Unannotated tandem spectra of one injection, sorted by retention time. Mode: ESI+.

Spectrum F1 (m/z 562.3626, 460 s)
83.087 = 4
87.041 = 3
97.107 = 5
107.085 = 4
117.089 = 4
126.145 = 5
133.085 = 5
177.111 = 15
178.131 = 3
221.138 = 4
275.103 = 4
311.296 = 3
312.289 = 4
351.959 = 3
357.342 = 3
441.313 = 4
457.301 = 3
476.331 = 5
481.265 = 6
514.307 = 5
537.376 = 6
537.510 = 3
543.394 = 4
551.387 = 3
560.123 = 4
560.389 = 9
560.735 = 3
562.364 = 100

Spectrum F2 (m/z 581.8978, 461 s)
133.087 = 44
158.991 = 20
174.027 = 28
221.135 = 25
233.069 = 21
298.966 = 6
311.293 = 100
311.327 = 20
312.298 = 46
327.197 = 9
335.212 = 34
377.202 = 23
390.980 = 24
452.774 = 42
459.277 = 17
461.248 = 11
463.232 = 28
463.560 = 37
463.771 = 4
515.218 = 10
527.110 = 21
533.519 = 13
560.810 = 8
573.398 = 22

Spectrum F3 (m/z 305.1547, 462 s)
158.964 = 7
230.893 = 9
247.083 = 12
259.236 = 9
270.240 = 9
289.272 = 9
289.892 = 6
305.154 = 100

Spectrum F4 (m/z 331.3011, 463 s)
100.974 = 12
121.065 = 15
265.894 = 15
295.289 = 14
313.288 = 27
331.303 = 100

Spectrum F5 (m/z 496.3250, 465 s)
175.096 = 9
177.119 = 13
188.108 = 13
210.112 = 17
254.134 = 13
309.198 = 13
311.287 = 11
313.317 = 12
322.744 = 11
339.319 = 11
344.261 = 10
373.721 = 21
402.842 = 9
420.153 = 4
421.248 = 6
434.803 = 7
442.818 = 13
456.074 = 14
460.940 = 6
477.166 = 9
481.811 = 6
494.339 = 9
496.328 = 100

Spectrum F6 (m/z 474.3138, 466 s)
112.123 = 10
132.982 = 15
182.203 = 8
225.251 = 19
286.814 = 16
290.991 = 4
307.841 = 11
317.295 = 12
329.188 = 20
330.851 = 9
366.279 = 24
367.110 = 13
445.542 = 26
455.120 = 11
463.839 = 15
464.333 = 17
472.801 = 17
474.312 = 100

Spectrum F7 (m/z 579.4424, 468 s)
97.101 = 6
101.062 = 7
123.116 = 8
137.137 = 7
205.085 = 6
227.158 = 4
283.175 = 4
297.275 = 11
311.292 = 100
311.328 = 14
312.302 = 11
313.794 = 3
323.225 = 7
356.068 = 5
381.302 = 5
429.361 = 9
430.356 = 6
441.261 = 6
473.385 = 4
474.396 = 7
499.050 = 5
531.142 = 3
579.440 = 13

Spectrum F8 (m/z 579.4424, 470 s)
101.059 = 4
133.084 = 7
163.104 = 4
189.107 = 4
208.123 = 4
252.152 = 3
293.965 = 2
297.275 = 2
311.293 = 100
312.295 = 23
312.328 = 3
313.297 = 3
314.228 = 4
429.354 = 3
468.791 = 3
474.718 = 2
477.667 = 4
491.398 = 2
530.817 = 4
576.510 = 2
579.445 = 19

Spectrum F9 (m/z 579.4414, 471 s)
111.118 = 6
171.132 = 3
261.107 = 2
284.817 = 2
311.292 = 100
312.297 = 14
312.336 = 2
313.300 = 2
430.378 = 3
433.342 = 2
436.918 = 3
455.364 = 2
473.387 = 7
474.398 = 2
525.155 = 2
547.417 = 3
561.069 = 3
579.443 = 13

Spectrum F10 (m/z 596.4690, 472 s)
123.100 = 9
133.104 = 8
187.981 = 11
189.102 = 8
239.144 = 4
254.133 = 5
296.848 = 10
311.293 = 100
312.299 = 44
313.305 = 10
327.327 = 8
355.061 = 4
368.351 = 10
378.848 = 11
421.179 = 14
551.316 = 3
561.607 = 8
574.997 = 11
579.454 = 33
580.440 = 18
581.713 = 7
582.243 = 4
584.455 = 2
594.366 = 10
594.617 = 12
596.464 = 27

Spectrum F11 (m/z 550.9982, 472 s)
116.967 = 20
174.026 = 12
177.983 = 10
252.012 = 12
311.261 = 10
311.294 = 100
312.289 = 12
315.089 = 7
332.933 = 6
355.312 = 8
385.332 = 7
399.056 = 8
402.757 = 7
429.285 = 7
429.342 = 9
431.941 = 15
436.836 = 8
474.933 = 11
484.723 = 9
506.685 = 12
527.982 = 14
529.764 = 24
535.418 = 28
536.423 = 15
536.980 = 12
537.039 = 7
538.006 = 13
545.890 = 15

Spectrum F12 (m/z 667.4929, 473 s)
133.084 = 11
133.102 = 20
158.964 = 16
177.131 = 19
189.106 = 9
227.215 = 10
233.170 = 16
293.956 = 13
311.293 = 100
312.256 = 16
312.303 = 27
451.488 = 21
469.359 = 20
473.379 = 10
474.409 = 10
515.386 = 9
528.872 = 10
601.413 = 11
602.432 = 11
603.438 = 9
621.274 = 11
621.816 = 9
622.611 = 10
635.358 = 9
649.012 = 12
652.675 = 9
665.169 = 9
665.888 = 19

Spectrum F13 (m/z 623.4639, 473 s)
133.087 = 9
145.085 = 4
185.053 = 4
209.013 = 5
239.147 = 4
251.148 = 5
255.229 = 3
297.293 = 4
311.293 = 100
312.261 = 6
312.299 = 14
330.196 = 4
338.774 = 4
343.839 = 3
421.246 = 4
429.344 = 4
429.380 = 5
432.720 = 5
444.259 = 4
473.381 = 4
475.374 = 3
517.431 = 5
563.340 = 3
599.321 = 6
613.342 = 4
616.920 = 4
619.774 = 6
623.473 = 17

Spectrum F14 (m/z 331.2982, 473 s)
77.004 = 39
95.014 = 34
97.024 = 38
97.071 = 37
109.129 = 47
121.066 = 50
131.092 = 25
149.057 = 35
176.072 = 34
181.120 = 32
183.207 = 22
188.095 = 27
219.871 = 26
228.751 = 5
236.194 = 42
237.067 = 30
239.220 = 35
258.822 = 22
265.890 = 18
284.806 = 31
295.286 = 30
307.104 = 29
307.913 = 49
313.304 = 21
314.284 = 29
331.298 = 100

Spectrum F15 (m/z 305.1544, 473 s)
137.955 = 15
193.119 = 6
235.182 = 10
252.900 = 12
262.816 = 9
303.129 = 12
305.155 = 100

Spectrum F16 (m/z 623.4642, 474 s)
89.060 = 5
133.087 = 6
171.107 = 8
172.143 = 6
189.117 = 7
199.168 = 5
202.968 = 6
215.132 = 5
246.927 = 5
266.961 = 6
307.110 = 6
311.293 = 100
312.303 = 16
369.765 = 4
419.925 = 7
429.358 = 14
430.358 = 6
465.279 = 4
473.398 = 7
495.367 = 5
522.716 = 4
558.030 = 4
558.370 = 6
560.765 = 4
581.245 = 6
587.325 = 5
605.483 = 5
621.405 = 5

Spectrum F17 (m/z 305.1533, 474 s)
147.112 = 20
184.882 = 14
189.162 = 5
209.138 = 22
210.907 = 18
234.969 = 17
251.141 = 10
261.128 = 23
263.890 = 29
303.201 = 15
305.155 = 100

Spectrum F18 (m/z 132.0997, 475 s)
86.095 = 20
101.011 = 32
117.958 = 20
117.984 = 21
132.099 = 100

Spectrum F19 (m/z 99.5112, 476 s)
99.072 = 100

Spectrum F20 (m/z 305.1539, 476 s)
263.892 = 14
285.282 = 11
305.157 = 100

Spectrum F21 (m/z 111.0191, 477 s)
97.007 = 100
99.886 = 25
107.010 = 91

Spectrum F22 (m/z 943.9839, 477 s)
171.975 = 5
219.043 = 4
320.794 = 2
453.337 = 7
523.061 = 3
551.538 = 6
761.464 = 4
764.604 = 3
835.583 = 4
863.912 = 6
875.329 = 3
906.826 = 3
909.910 = 6
913.314 = 6
918.711 = 8
929.121 = 2
937.758 = 6
940.680 = 4
943.994 = 100

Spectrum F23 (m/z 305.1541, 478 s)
107.986 = 10
135.006 = 6
184.884 = 8
234.096 = 6
252.028 = 6
262.899 = 7
276.206 = 12
285.816 = 14
305.158 = 100

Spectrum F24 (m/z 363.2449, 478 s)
80.944 = 58
151.092 = 96
164.902 = 54
184.885 = 22
227.957 = 64
251.135 = 100
282.226 = 55
320.267 = 61
340.970 = 25

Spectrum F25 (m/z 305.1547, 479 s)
150.106 = 12
153.938 = 20
163.904 = 14
184.891 = 11
235.903 = 13
238.897 = 10
305.156 = 100

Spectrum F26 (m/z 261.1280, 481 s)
184.882 = 8
219.885 = 9
248.903 = 7
261.129 = 100

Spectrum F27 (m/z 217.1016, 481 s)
80.948 = 9
133.931 = 7
193.980 = 7
217.104 = 100

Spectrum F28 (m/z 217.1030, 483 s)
151.936 = 100

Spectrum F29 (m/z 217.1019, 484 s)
175.145 = 6
176.116 = 16
192.985 = 12
217.104 = 100

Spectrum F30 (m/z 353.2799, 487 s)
90.975 = 20
111.068 = 10
145.105 = 20
159.972 = 19
252.271 = 13
261.224 = 13
313.293 = 17
330.169 = 14
331.299 = 100
332.293 = 11
334.044 = 23
334.844 = 10
349.333 = 12
351.192 = 19

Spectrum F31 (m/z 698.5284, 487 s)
104.995 = 10
177.109 = 13
234.188 = 15
240.957 = 11
275.270 = 12
283.200 = 20
289.139 = 16
295.222 = 21
298.824 = 13
311.294 = 100
312.301 = 28
317.248 = 12
317.973 = 11
362.181 = 19
376.748 = 11
417.360 = 14
418.783 = 11
459.352 = 15
459.709 = 12
526.303 = 12
677.634 = 11
680.071 = 23
680.600 = 11
683.496 = 17
691.125 = 13
694.975 = 11
695.491 = 11
698.534 = 38

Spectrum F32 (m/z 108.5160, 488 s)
98.011 = 33
99.512 = 100

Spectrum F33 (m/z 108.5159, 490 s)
108.519 = 100

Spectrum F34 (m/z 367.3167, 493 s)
80.948 = 9
121.060 = 13
184.887 = 13
243.208 = 15
252.870 = 8
324.326 = 10
331.207 = 11
351.233 = 7
367.313 = 100

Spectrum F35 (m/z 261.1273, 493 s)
194.108 = 2
221.112 = 10
238.913 = 4
261.129 = 100

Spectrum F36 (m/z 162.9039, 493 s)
90.980 = 31
103.052 = 21
139.025 = 23
147.074 = 20
162.904 = 100

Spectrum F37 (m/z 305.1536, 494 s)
135.112 = 2
136.071 = 8
175.996 = 6
181.959 = 8
193.884 = 10
237.114 = 9
263.882 = 12
279.898 = 8
280.898 = 6
285.280 = 9
301.903 = 7
303.185 = 7
305.157 = 100

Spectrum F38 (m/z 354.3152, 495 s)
131.086 = 18
167.178 = 13
215.034 = 15
251.269 = 22
272.985 = 12
284.824 = 13
324.323 = 11
330.813 = 9
331.303 = 100
331.797 = 2
332.294 = 13
332.323 = 17
351.838 = 17
354.312 = 58

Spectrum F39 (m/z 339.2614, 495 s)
162.915 = 14
269.986 = 6
296.297 = 3
337.114 = 25
337.231 = 7
339.264 = 100

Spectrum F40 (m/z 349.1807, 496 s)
115.962 = 10
131.084 = 13
181.054 = 15
314.292 = 12
331.302 = 34
331.335 = 15
332.297 = 16
333.311 = 7
347.295 = 27
349.179 = 100

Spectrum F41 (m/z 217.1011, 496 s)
82.944 = 9
181.116 = 8
217.099 = 100

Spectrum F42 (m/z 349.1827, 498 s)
128.952 = 70
135.078 = 86
162.903 = 74
191.978 = 54
275.792 = 100
306.182 = 65
320.897 = 35
347.255 = 58

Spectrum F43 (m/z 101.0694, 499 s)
98.009 = 5
101.069 = 100

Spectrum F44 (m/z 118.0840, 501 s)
76.680 = 3
118.084 = 100

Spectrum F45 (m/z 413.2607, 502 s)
188.121 = 6
189.012 = 10
279.915 = 9
297.814 = 7
301.138 = 7
314.815 = 5
317.949 = 7
349.336 = 8
368.863 = 6
396.413 = 13
413.267 = 100

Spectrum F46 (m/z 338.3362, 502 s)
95.082 = 80
97.103 = 50
113.090 = 26
142.124 = 80
149.132 = 54
156.147 = 100
181.156 = 71
240.244 = 55
322.315 = 63

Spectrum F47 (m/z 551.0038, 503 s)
111.118 = 40
117.957 = 30
240.885 = 32
300.074 = 26
321.926 = 29
340.920 = 24
362.855 = 11
366.739 = 43
371.099 = 33
382.748 = 22
384.727 = 27
384.807 = 15
425.282 = 19
436.306 = 22
481.260 = 22
490.936 = 15
495.292 = 27
528.497 = 40
528.992 = 32
533.168 = 14
536.994 = 100
537.907 = 6
538.003 = 28
540.069 = 8
540.485 = 24
549.405 = 30
549.452 = 12

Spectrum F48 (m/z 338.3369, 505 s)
100.076 = 15
228.117 = 3
304.298 = 4
321.307 = 12
338.338 = 100

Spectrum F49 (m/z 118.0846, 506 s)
118.086 = 100

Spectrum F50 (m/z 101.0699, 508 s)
83.084 = 16
101.073 = 100

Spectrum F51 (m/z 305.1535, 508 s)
90.973 = 12
138.901 = 16
162.905 = 21
168.069 = 10
238.912 = 13
257.894 = 9
279.118 = 6
281.894 = 10
305.155 = 100

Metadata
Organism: Homo sapiens
Acquired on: maXis
Clinical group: healthy
Method: C18 reverse phase, ESI positive, maXis
Extract: ethanol-water 1:1
Material: facial skin swab
Data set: Shiseido skin samples
Tags: skin, beauty products
